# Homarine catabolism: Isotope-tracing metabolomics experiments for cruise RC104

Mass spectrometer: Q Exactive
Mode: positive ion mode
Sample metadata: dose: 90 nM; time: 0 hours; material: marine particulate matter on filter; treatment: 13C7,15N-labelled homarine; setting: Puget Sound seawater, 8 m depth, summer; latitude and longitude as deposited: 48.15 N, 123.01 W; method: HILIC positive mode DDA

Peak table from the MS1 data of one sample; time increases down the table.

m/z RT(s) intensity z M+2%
148.0393 152 8.8e3 - -
206.0250 152 7.3e3 - -
207.0590 152 6.8e3 - -
84.0579 153 3.0e4 - -
163.0328 153 8.7e3 - -
274.0568 153 8.1e3 - -
106.9719 153 8.0e3 - -
217.1586 153 7.9e3 - -
157.0972 153 7.5e3 - -
65.0267 153 7.4e3 - -
210.1336 155 2.3e4 - -
228.1441 155 1.5e4 - -
192.1230 155 9.6e3 - -
212.0740 155 7.6e3 - -
144.0655 155 7.4e3 - -
149.0135 155 6.9e3 - -
298.0966 156 2.2e4 - -
120.9724 156 1.9e4 - -
142.0517 156 1.2e4 - -
137.9838 156 1.0e4 - -
205.1070 156 7.5e3 - -
186.9440 158 2.0e4 - -
184.8889 158 7.0e3 - -
166.0461 159 2.9e4 - -
122.0064 159 2.8e4 - -
175.0965 161 3.4e4 - -
94.5459 161 1.9e4 - -
165.0400 161 1.4e4 - -
89.0715 162 2.6e4 - -
79.0218 164 1.3e4 - -
225.1596 165 2.8e4 1 -
288.2278 165 6.9e3 - -
94.5472 171 1.4e4 - -
169.0971 171 8.7e3 - -
213.0941 171 7.8e3 - -
167.1179 176 1.1e4 - -
166.0498 176 1.0e4 - -
268.1470 177 9.0e3 - -
170.9698 177 7.4e3 - -
229.1909 177 7.3e3 - -
